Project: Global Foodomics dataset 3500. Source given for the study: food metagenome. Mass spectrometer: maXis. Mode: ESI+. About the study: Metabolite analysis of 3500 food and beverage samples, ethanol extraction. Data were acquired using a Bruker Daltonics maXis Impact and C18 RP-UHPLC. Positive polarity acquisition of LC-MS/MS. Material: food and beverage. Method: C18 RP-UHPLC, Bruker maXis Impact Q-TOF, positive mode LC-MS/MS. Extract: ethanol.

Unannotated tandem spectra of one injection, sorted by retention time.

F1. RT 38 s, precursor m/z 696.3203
mz,intensity
454.2015,3
453.1982,14
249.0844,7
247.1288,3
228.1054,12
227.1027,100
116.0710,3

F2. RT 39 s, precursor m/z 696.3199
mz,intensity
454.2012,3
453.1984,12
249.0845,8
247.1286,3
228.1056,12
227.1027,100
116.0710,3

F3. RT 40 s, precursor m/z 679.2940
mz,intensity
454.1945,3
453.1978,6
421.1615,2
310.1276,2
249.0839,5
230.1578,4
229.1548,37
228.1044,11
227.1024,100
224.1089,4
223.1064,5
209.0938,2
181.0981,2
116.0708,7

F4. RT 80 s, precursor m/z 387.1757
mz,intensity
373.1973,5
355.1858,25
307.1658,24
248.1499,8
243.1330,4
242.1021,5
230.1383,100
229.1537,5
213.1352,2
212.1277,20
197.1285,7
194.1176,5
192.0645,7
170.1171,3
168.1023,3
164.1083,9
132.1011,3
128.1088,4
116.0719,8
98.0963,3
97.0293,4
86.0981,4

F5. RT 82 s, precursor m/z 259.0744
mz,intensity
233.0751,9
232.0716,63
215.0629,12
214.0624,100
198.0660,16
187.0638,8
186.0657,22
185.0612,7
170.0715,8
168.0535,8
159.0568,9
158.0727,16
157.0635,28
156.1027,6
156.0546,14
149.0120,12
143.0385,5
142.0326,79
131.0592,17
130.0522,6
114.0351,7
70.0639,5

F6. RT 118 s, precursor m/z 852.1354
mz,intensity
623.0299,7
622.0294,45
232.1158,14
231.1126,100
215.0897,2
214.0864,20
188.0708,4
159.1001,3
158.0963,18

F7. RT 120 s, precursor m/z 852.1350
mz,intensity
623.0336,8
622.0285,44
253.0937,2
232.1156,12
231.1138,100
215.0908,3
214.0860,18
188.0709,5
159.1008,3
158.0971,21

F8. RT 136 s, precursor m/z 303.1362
mz,intensity
303.1356,4
286.1256,9
285.1241,31
267.1174,7
249.1066,4
225.0984,9
208.0961,4
207.0923,10
206.0849,5
196.0931,13
195.0910,100
182.0844,6
181.0736,3
130.0647,3

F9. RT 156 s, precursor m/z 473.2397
mz,intensity
232.1155,17
231.1125,100
215.0897,8
214.0864,49
189.0730,4
188.0702,24
187.1239,2
185.1075,3
168.0808,9
159.0993,11
158.0966,92
154.0656,4
146.0602,3
144.0814,3
143.0727,2
130.0645,7

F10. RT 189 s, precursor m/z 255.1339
mz,intensity
255.1312,2
210.0967,4
209.0908,13
195.0922,2
182.1013,6
181.0974,51
153.1003,5
145.1049,6
144.1020,100
141.0537,2
125.0692,8
116.0701,4
85.0474,3
84.0460,53
70.0667,36

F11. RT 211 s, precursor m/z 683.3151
mz,intensity
683.3129,63
681.2811,9
569.2479,25
568.2499,55
541.2603,9
540.2574,21
498.2137,26
497.2134,100
479.2079,12
471.2284,7
470.2226,15
469.2189,59
452.2177,7
451.2048,11
426.2039,7
324.1611,12
259.1073,6
231.1134,6
211.1220,9
209.1023,15
181.1027,6
110.0714,35

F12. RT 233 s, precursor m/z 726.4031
mz,intensity
726.4023,6
637.3578,3
524.2723,2
510.3289,4
427.2211,4
399.2477,3
398.2481,24
397.2448,100
368.1819,4
330.1667,6
314.1358,2
308.1965,7
301.1944,3
300.1922,12
217.0820,12
211.1441,5
195.1128,2
189.0874,4
183.1489,4

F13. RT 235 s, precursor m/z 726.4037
mz,intensity
726.3945,5
723.2890,2
524.2731,2
510.3276,4
427.2193,7
399.2503,3
398.2469,28
397.2442,100
368.1804,5
330.1623,5
312.1538,3
308.1968,8
300.1928,17
217.0824,13
211.1449,5
207.0639,3
195.1144,4
189.0860,3
183.1504,2

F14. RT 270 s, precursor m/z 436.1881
mz,intensity
420.1302,4
419.1384,10
391.1758,3
363.1877,4
311.0893,3
310.0888,7
309.0872,40
308.1072,6
291.0792,13
282.0931,5
281.0920,38
275.1782,3
271.1076,3
264.0850,22
263.0815,100
247.0825,5
235.0856,4
210.1129,3
206.0862,3
188.0699,5
180.0841,3
170.0967,5

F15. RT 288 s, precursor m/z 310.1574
mz,intensity
310.1611,13
281.0853,5
264.0844,19
263.0815,100
262.1417,4
235.0880,7
233.0746,3
217.0812,4
208.1004,4
207.0914,12
206.0840,24
205.0750,8
196.0741,5
195.0937,18
194.0847,8
180.0814,5
177.0574,10
156.0830,5
145.0292,4

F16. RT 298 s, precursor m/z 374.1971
mz,intensity
374.1999,19
372.1811,7
328.1889,5
286.1788,5
274.1801,8
260.1254,4
258.1115,5
233.1389,3
193.1050,8
192.1021,100
191.0978,3
183.1042,6
164.1078,5
164.0740,4
127.0363,12

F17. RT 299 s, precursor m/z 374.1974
mz,intensity
374.1942,9
286.1733,4
249.1189,8
231.1126,5
202.1171,4
193.1037,11
192.1020,100
189.1424,4
127.0407,14

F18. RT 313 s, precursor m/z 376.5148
mz,intensity
281.0918,4
263.0825,4
234.1506,11
194.1058,4
193.1049,16
192.1021,100
164.0670,7

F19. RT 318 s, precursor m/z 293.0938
mz,intensity
293.0920,5
266.1036,5
265.0969,34
248.0907,13
247.0869,100
232.0653,4
220.0861,7
219.0924,35
218.0826,2
205.0775,4
192.0784,5

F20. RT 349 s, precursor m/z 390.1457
mz,intensity
390.1447,8
294.0917,2
293.0928,26
275.0836,5
267.0978,3
266.1002,11
265.0971,75
265.0554,3
248.0891,16
247.0865,100
232.0616,2
220.0959,4
220.0747,2
219.0902,17

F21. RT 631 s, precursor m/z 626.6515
mz,intensity
625.0366,9
624.0325,72
623.9362,4
623.0302,100
559.0221,7
558.0237,3
542.0175,7
541.0085,16
540.0027,5
477.9893,9
476.9953,5
415.9839,3
413.9773,5
394.9727,5
393.9708,5
269.9353,3
190.9047,8

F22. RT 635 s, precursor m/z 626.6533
mz,intensity
625.0383,7
624.0344,67
623.9450,3
623.0312,100
622.0220,4
559.0211,5
542.0157,6
541.0096,14
540.0072,5
478.9901,8
477.9990,5
476.9998,3
456.9922,4
415.9745,5
394.9744,3
332.9576,3
190.9032,4

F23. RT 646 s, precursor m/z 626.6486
mz,intensity
625.0358,8
624.0344,66
623.0316,100
622.0339,10
559.0109,5
542.0155,6
541.0100,13
478.9925,8
477.9897,6
476.9844,3
413.9794,3
394.9679,3
190.9021,6

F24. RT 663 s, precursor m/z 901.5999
mz,intensity
901.5953,100
899.6167,6
878.5879,3
765.4994,6
708.4642,3
707.4558,6
649.4045,5
591.3694,7
533.3309,5
476.2889,3
475.2896,6
417.2444,3
359.1984,3
235.1559,3
87.0439,4

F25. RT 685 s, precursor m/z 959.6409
mz,intensity
959.6392,100
957.7042,5
957.1617,4
939.6219,4
881.5679,4
824.5712,3
765.4981,4
708.4576,4
707.4534,11
649.4168,6
591.3731,4
533.3279,4
475.2842,4
417.2471,4
157.1220,4
99.0817,4
87.0452,4

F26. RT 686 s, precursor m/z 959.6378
mz,intensity
959.6385,100
957.6617,12
957.1561,7
881.5755,5
823.5452,7
765.4950,4
707.4544,7
649.4055,7
591.3773,6
533.3297,9
307.2684,4
200.1204,7
157.1210,6
99.0818,4
87.0455,7

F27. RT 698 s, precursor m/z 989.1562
mz,intensity
989.1641,100
986.6819,6
986.1888,6
882.5927,4
765.4977,6
707.4563,5
649.4103,6
591.3673,6
533.3441,8
475.2948,4
307.2627,6

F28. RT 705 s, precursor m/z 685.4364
mz,intensity
685.4361,100

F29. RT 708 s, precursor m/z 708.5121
mz,intensity
708.5104,6
706.1438,4
705.4848,6
665.4585,9
664.4595,35
663.4544,78
609.3945,9
608.3940,46
607.3888,100
553.3507,3
552.3339,25
551.3276,86
496.2707,20
495.2647,81
439.2043,10

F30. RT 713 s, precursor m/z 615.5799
mz,intensity
615.5820,100
615.4697,5

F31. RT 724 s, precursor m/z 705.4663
mz,intensity
705.4650,100
703.4529,10
690.7871,7
690.4581,12
690.1295,8
663.4583,6
607.3809,6
481.2993,7
452.2784,8
423.7634,8

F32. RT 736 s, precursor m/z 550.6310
mz,intensity
550.6290,100
298.3446,5
176.0642,7
